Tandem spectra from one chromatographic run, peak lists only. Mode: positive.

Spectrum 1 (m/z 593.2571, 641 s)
136.115:57 145.101:42 173.079:100 211.059:64 226.952:63 235.176:43 236.145:48 254.277:43 267.125:43 309.179:65 380.249:42 450.326:54 456.827:62 465.317:40 519.357:67 525.289:60 526.293:42 590.579:41

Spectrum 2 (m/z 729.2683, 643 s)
216.922:18 226.950:16 243.939:13 327.160:11 441.291:12 489.317:11 490.360:11 491.327:12 531.362:34 571.391:15 593.436:15 641.345:13 657.376:13 684.445:15 685.424:13 686.439:30 725.549:10 727.456:100

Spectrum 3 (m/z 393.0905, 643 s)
122.099:39 149.021:100 155.853:31 166.865:43 167.033:40 175.097:37 257.065:31 323.248:36 327.992:26 329.157:33 335.276:27 349.120:26 349.998:36 370.336:28 390.135:30 390.258:32 391.109:34 391.199:32

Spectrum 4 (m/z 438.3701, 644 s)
134.117:68 161.134:65 179.108:100 186.225:63 198.957:58 214.260:65 226.956:62 236.268:72 242.286:59 270.321:61 315.157:83 324.030:69 325.834:65 367.329:59 368.964:59 371.152:63 436.214:94 436.293:63

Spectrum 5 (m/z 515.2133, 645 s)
109.076:8 175.962:10 188.101:9 218.872:10 226.951:12 243.948:7 255.123:10 289.155:7 291.315:8 337.156:15 441.287:8 466.368:8 470.341:7 477.312:100 477.390:8 478.313:25 512.442:7 513.388:8

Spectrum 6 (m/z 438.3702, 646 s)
150.026:75 171.009:71 179.108:55 186.223:63 187.044:63 214.256:100 215.261:60 249.265:58 301.175:55 303.160:52 315.165:55 368.230:54 369.996:54 393.461:56 398.200:60 435.756:56 436.301:81 436.684:62

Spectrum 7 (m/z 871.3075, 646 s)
226.953:12 362.920:13 430.907:22 438.498:23 441.300:37 455.280:16 455.312:34 456.187:11 456.860:11 457.326:39 457.362:20 481.556:14 533.252:45 534.254:25 592.267:53 593.276:100 594.277:41 869.713:12

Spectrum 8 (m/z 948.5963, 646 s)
226.951:18 265.963:12 270.979:7 333.950:5 416.160:5 441.296:7 494.565:100 495.571:61 496.576:6 522.601:7 612.286:5 851.571:5 883.585:6 896.783:5 944.637:6 945.658:5 945.680:7 948.588:10

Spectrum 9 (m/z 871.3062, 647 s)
226.950:12 334.290:10 438.501:12 441.294:33 455.313:32 457.364:25 459.215:11 496.572:12 508.582:13 533.255:31 534.262:11 535.273:11 566.887:10 592.265:43 593.275:100 594.276:45 729.480:11 869.612:15

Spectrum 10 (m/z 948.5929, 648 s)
130.157:5 158.964:7 226.951:13 265.973:4 275.197:4 295.128:6 430.916:4 441.297:7 446.897:5 476.882:4 494.565:100 495.568:40 496.573:9 522.595:10 529.364:4 621.262:4 815.500:4 946.645:5

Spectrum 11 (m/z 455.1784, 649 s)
165.091:13 175.016:100 176.023:17 199.098:14 267.146:15 320.866:15 385.188:14 385.286:16 410.351:15 413.269:39 414.273:26 415.333:31 419.214:17 421.744:24 435.226:14 452.539:19 453.259:15 453.299:26

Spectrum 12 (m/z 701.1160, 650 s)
158.965:69 226.951:83 313.176:21 362.922:36 430.916:59 498.904:30 509.190:36 541.223:100 542.228:22 555.238:23 556.246:49 599.267:22 600.266:21 634.874:20 655.281:45 656.299:90 657.302:74 658.308:49

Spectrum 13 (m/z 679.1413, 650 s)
226.952:19 261.150:18 293.172:19 460.223:19 473.244:25 495.277:18 531.225:25 549.280:23 559.270:90 560.278:100 561.285:21 587.260:35 614.954:19 640.313:18 661.443:26 676.180:19 677.455:25 677.488:31

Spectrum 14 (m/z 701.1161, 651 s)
158.965:16 226.954:60 362.924:33 430.914:100 498.909:24 541.222:26 542.222:15 556.239:26 566.896:19 599.256:12 655.290:12 656.285:27 657.306:26 658.313:15 698.448:13 698.986:14 699.421:14 699.478:14

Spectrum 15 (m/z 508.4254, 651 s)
192.849:38 202.119:27 210.118:33 227.166:27 231.145:29 240.264:29 254.142:27 256.271:39 262.103:28 371.126:27 372.162:28 438.233:45 439.236:40 439.295:28 441.304:100 442.298:36 443.890:28 506.398:34

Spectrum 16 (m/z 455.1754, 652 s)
175.015:100 175.050:32 184.897:31 189.016:35 193.026:23 218.922:29 239.088:26 285.290:25 289.093:30 297.865:24 315.158:39 321.873:29 398.366:27 413.263:45 417.240:26 452.501:25 453.244:50 453.313:25

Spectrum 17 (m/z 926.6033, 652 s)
145.107:7 226.953:17 265.959:6 297.251:7 311.937:7 362.920:8 455.308:10 456.306:10 494.565:100 495.568:44 496.575:12 508.578:7 509.585:13 522.604:11 705.663:6 797.821:7 922.016:7 923.001:8

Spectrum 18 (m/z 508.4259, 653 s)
156.102:17 199.173:16 202.088:17 232.834:16 254.284:31 256.295:14 268.308:17 303.265:23 331.222:14 336.754:20 441.115:17 441.299:100 442.292:27 461.267:14 468.536:15 469.320:18 505.346:43 506.566:21

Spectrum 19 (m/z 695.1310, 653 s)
151.083:16 158.965:18 216.921:21 311.288:18 320.853:16 411.371:13 455.316:18 479.248:25 503.243:42 549.291:39 550.276:18 576.268:22 593.276:100 594.277:50 595.279:16 649.300:16 693.470:28 693.523:16

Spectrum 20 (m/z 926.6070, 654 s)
205.026:5 226.951:9 237.227:5 243.956:4 272.201:4 310.930:5 362.932:11 390.274:5 430.912:5 494.564:100 495.567:42 496.575:9 508.583:5 922.003:5 922.078:6 923.606:6 924.565:5 924.611:5

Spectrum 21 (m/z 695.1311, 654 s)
226.947:11 259.133:9 312.290:8 488.779:10 503.244:35 504.249:18 505.248:7 549.283:28 550.286:21 566.285:9 575.267:15 593.274:100 594.279:44 595.277:13 621.310:7 691.471:7 693.373:7 693.466:12

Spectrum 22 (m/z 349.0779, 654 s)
125.055:41 179.064:41 193.223:54 213.006:39 234.117:46 259.124:43 347.121:48 347.168:100 347.195:69 347.268:45

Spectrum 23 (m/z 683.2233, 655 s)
158.964:74 191.140:80 226.952:100 229.147:83 242.927:78 285.159:70 291.233:84 373.237:65 452.374:91 455.299:68 455.329:64 505.255:71 513.225:75 614.352:67 615.343:74 628.623:62 638.485:65 681.405:83

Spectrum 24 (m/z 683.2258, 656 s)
171.118:73 206.989:75 261.183:80 263.129:73 302.195:85 359.217:73 401.938:75 404.363:78 455.309:83 464.835:78 476.544:71 505.417:100 516.401:76 519.848:92 663.455:90 664.457:78 681.399:81 681.604:75

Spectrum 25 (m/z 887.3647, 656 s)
226.951:18 335.153:9 393.177:9 394.314:11 438.502:12 455.311:100 456.317:30 494.571:44 495.572:15 559.234:9 563.121:9 563.305:10 591.252:12 609.275:11 610.280:15 611.287:14 884.637:12 885.639:16

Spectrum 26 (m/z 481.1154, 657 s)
141.016:15 141.166:11 149.024:12 153.168:11 202.089:13 207.024:12 227.125:13 277.192:12 344.888:12 381.278:13 414.275:12 421.357:12 441.297:100 442.297:25 443.305:23 474.314:15 478.322:12 479.392:20

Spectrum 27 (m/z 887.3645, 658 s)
226.954:18 282.324:5 323.147:5 362.930:5 401.229:5 421.243:5 441.295:5 443.984:5 451.416:5 455.313:100 456.315:14 457.284:7 494.565:17 495.567:14 502.140:5 524.610:5 783.562:5 815.513:7

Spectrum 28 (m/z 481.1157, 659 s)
141.132:22 158.962:26 193.159:23 239.149:20 243.934:22 275.166:24 298.346:22 313.158:22 315.158:27 337.152:20 433.326:20 439.508:23 441.295:100 442.301:50 443.310:32 478.390:53 479.247:21 479.330:29

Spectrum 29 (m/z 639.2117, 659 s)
216.924:31 220.108:37 256.261:31 278.285:47 281.249:50 283.265:52 311.265:50 311.294:45 313.295:43 329.100:36 371.889:36 430.925:36 432.915:31 457.400:34 493.560:36 569.311:100 618.626:33 637.406:42

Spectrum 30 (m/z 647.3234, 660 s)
222.161:6 223.165:3 235.130:8 249.146:5 263.162:100 264.166:13 264.201:3 265.168:4 277.177:3 304.273:6 319.224:20 320.232:5 321.241:15 322.244:4 503.443:5 601.517:8 602.520:4 645.477:6

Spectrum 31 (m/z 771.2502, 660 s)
131.076:20 158.964:44 179.000:16 197.118:17 226.952:100 228.957:25 339.150:17 341.102:17 362.195:18 362.927:47 403.267:18 405.204:17 430.915:53 431.241:20 487.324:24 498.899:21 566.888:28 634.878:20

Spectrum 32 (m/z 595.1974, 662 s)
165.129:44 173.079:64 190.983:45 252.875:76 256.977:45 263.160:49 269.241:46 279.226:44 312.190:47 362.920:57 409.203:45 525.287:100 544.367:50 550.732:75 577.319:51 592.865:46 593.361:81 593.405:74

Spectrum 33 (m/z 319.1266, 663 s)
147.116:32 159.085:26 184.885:37 188.137:33 233.101:26 245.069:28 250.914:28 252.878:54 259.163:29 277.039:36 289.907:30 297.057:28 300.292:31 316.151:52 316.227:31 317.122:100 317.171:28 317.206:57

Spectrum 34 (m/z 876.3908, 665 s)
226.952:46 441.298:23 442.303:34 455.318:39 457.317:18 494.570:24 522.594:23 523.328:20 533.256:24 534.259:32 535.263:23 592.263:23 593.274:100 594.280:78 595.283:31 872.578:83 873.572:74 873.740:18

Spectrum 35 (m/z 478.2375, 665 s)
98.986:34 141.129:29 293.060:26 323.237:46 351.147:31 373.216:30 383.371:29 409.164:28 433.341:31 436.365:29 437.996:27 441.297:100 459.258:26 460.492:26 475.100:26 475.372:28 476.323:43 476.492:26

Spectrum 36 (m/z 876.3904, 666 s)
200.950:17 265.962:17 441.295:100 442.303:22 455.312:58 460.210:17 494.561:45 495.562:23 534.261:18 535.240:17 592.274:39 593.270:38 594.278:62 595.279:31 872.573:76 873.570:50 873.641:24 874.589:20

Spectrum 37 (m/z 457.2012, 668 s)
120.966:4 172.014:2 229.076:2 233.093:3 256.961:2 345.105:2 345.217:16 346.221:3 363.223:3 393.207:4 412.401:2 413.267:2 417.312:5 454.285:3 454.355:3 454.786:3 455.223:6 455.311:100

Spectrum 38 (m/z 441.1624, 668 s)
133.102:4 186.224:9 214.246:6 269.310:5 270.310:5 284.298:6 315.147:6 317.079:5 371.157:7 395.314:5 403.267:5 416.428:5 438.103:5 438.241:13 438.501:100 438.662:5 439.233:5 439.506:76

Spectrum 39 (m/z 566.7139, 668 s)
125.062:16 149.118:15 158.964:27 226.950:100 235.130:20 236.134:45 265.960:20 286.299:15 294.938:44 333.704:18 352.893:16 362.926:46 363.919:20 430.912:58 436.251:27 563.301:27 563.725:23 563.885:17

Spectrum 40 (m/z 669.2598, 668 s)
105.069:28 162.131:28 193.093:30 226.953:39 258.207:28 265.989:28 275.161:27 281.251:47 310.919:26 311.302:34 345.242:30 541.348:36 573.395:26 634.329:26 666.517:36 666.980:26 667.331:37 667.399:100

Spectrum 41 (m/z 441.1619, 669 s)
158.967:3 170.970:3 201.046:3 214.262:3 273.070:3 275.116:3 294.316:3 371.159:4 396.896:3 403.296:6 437.492:3 438.243:8 438.417:3 438.505:100 439.244:6 439.337:7 439.374:3 439.507:48

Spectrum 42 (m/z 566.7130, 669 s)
149.096:10 158.964:22 173.076:11 204.856:12 226.951:86 235.132:11 282.314:11 294.937:26 301.173:10 332.297:10 362.926:100 363.926:11 430.913:60 431.920:14 522.532:10 563.832:10 564.304:11 564.365:14

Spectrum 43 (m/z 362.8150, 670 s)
90.980:6 119.085:6 122.109:6 124.047:5 124.840:5 135.106:6 142.098:5 155.174:5 158.964:50 204.182:7 226.953:100 227.958:9 296.968:6 303.157:6 360.137:6 361.106:7 361.146:27 361.273:7

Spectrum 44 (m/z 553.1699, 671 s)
129.986:5 159.123:5 254.283:7 309.105:5 351.148:5 362.932:5 441.216:10 494.553:6 497.280:100 497.505:5 498.282:24 499.286:6 508.548:7 537.386:5 550.630:21 550.701:5 551.354:69 551.634:16

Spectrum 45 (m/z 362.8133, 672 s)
94.067:6 129.995:6 149.024:6 150.132:8 158.963:71 211.104:7 226.953:100 226.988:6 227.954:11 228.962:5 275.159:6 293.204:7 322.969:7 347.184:6 349.241:6 361.141:17 361.235:19 361.272:13

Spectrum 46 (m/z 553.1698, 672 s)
264.931:5 265.962:7 283.312:5 329.250:5 332.192:5 352.893:5 371.228:6 441.218:6 497.281:100 498.282:33 499.292:9 508.264:5 508.543:5 515.295:6 550.296:5 550.627:35 551.354:44 551.632:27

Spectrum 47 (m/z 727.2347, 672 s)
109.103:22 226.962:28 231.138:18 259.142:18 265.962:16 294.948:19 418.223:17 492.789:18 493.359:22 522.940:18 592.814:20 658.614:16 659.675:17 685.433:100 686.438:41 687.437:23 724.600:23 725.445:34

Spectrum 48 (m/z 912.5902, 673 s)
135.122:5 216.923:6 226.949:5 279.221:4 304.216:5 395.166:4 456.317:6 493.523:5 494.564:100 495.567:42 496.569:13 499.233:5 522.595:12 523.592:7 537.275:5 909.548:4 909.658:10 910.802:4

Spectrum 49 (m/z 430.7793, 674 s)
95.085:6 129.990:8 158.967:28 173.084:8 225.948:6 226.952:100 294.932:6 311.293:6 320.862:7 349.271:6 359.226:7 362.936:8 364.066:9 385.209:6 415.253:9 427.132:6 428.277:9 429.167:6

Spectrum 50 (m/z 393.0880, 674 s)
121.034:31 157.016:37 157.138:30 158.965:100 226.953:21 227.206:38 245.120:30 323.134:37 329.242:34 362.185:34 378.250:31 390.177:32 390.253:33 391.183:70 391.286:66

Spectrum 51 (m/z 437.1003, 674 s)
96.085:56 113.128:43 145.108:52 186.224:42 288.159:47 293.129:39 320.869:51 333.982:39 348.984:48 371.153:50 375.241:46 390.158:39 393.293:47 434.249:51 434.290:100 434.376:39 435.139:39 435.295:71

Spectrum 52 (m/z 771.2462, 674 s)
122.094:36 226.951:100 240.908:24 362.925:36 430.913:38 466.155:22 494.571:39 498.903:30 545.405:23 556.883:23 566.895:29 634.888:22 692.685:24 704.498:22 769.140:37 769.454:27 769.553:32 769.606:23

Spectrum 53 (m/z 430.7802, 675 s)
97.100:8 116.053:6 149.022:20 158.964:13 159.967:7 226.952:100 227.959:7 228.955:9 294.932:11 311.297:7 340.168:7 362.929:13 363.941:8 385.194:8 413.228:7 417.250:8 429.164:7 429.206:7

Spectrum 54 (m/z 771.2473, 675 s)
122.096:17 147.814:17 155.107:17 158.960:23 164.048:16 219.106:20 226.954:100 352.897:18 362.926:40 430.922:40 498.901:51 566.900:22 634.880:27 767.138:31 768.141:33 768.661:22 769.148:23 769.540:27

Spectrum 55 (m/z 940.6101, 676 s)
129.995:9 205.084:9 226.953:25 265.963:11 494.566:100 495.572:36 496.572:17 508.571:14 522.593:63 522.685:8 523.600:13 524.346:9 534.373:8 875.650:24 876.659:25 927.697:9 936.656:14 937.646:10

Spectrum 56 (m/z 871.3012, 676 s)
109.031:8 150.132:8 189.840:7 226.953:33 339.287:13 409.368:8 441.296:12 455.312:11 494.567:13 495.565:7 533.254:48 534.260:28 591.247:8 592.269:48 593.277:100 593.364:9 594.279:45 869.737:8

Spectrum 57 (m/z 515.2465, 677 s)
119.092:9 135.001:9 139.079:9 173.083:12 193.120:75 194.125:16 198.129:10 226.950:12 237.112:100 238.116:18 243.942:28 267.279:8 311.922:8 316.168:9 352.262:9 379.914:14 428.736:11 513.306:9

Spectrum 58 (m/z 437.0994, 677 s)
66.932:60 150.030:37 184.891:100 242.279:46 252.880:37 297.086:62 297.237:42 299.123:51 307.077:41 320.866:49 331.240:54 339.135:37 371.166:41 375.293:39 394.144:41 417.256:44 434.291:62 435.219:49

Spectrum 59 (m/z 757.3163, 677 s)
122.099:16 179.063:16 215.204:17 226.959:25 238.146:15 253.197:15 299.051:15 339.216:15 350.207:20 362.926:16 363.215:100 449.273:16 494.558:20 551.508:17 605.924:17 694.214:16 755.456:43 755.507:34

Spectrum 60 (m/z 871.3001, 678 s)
201.127:11 226.954:21 339.292:14 362.929:21 438.499:12 441.294:23 456.317:17 494.569:27 520.259:10 523.330:29 533.256:58 534.259:21 592.267:44 593.282:100 594.282:36 595.285:22 869.575:14 869.648:13

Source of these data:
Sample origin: Cyanobacteria
Instrument: maXis
Preparation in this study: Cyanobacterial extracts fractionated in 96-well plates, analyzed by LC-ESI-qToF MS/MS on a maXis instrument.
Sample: method: LC-ESI-qToF MS/MS, maXis
Data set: Cyanobacteria
Accession: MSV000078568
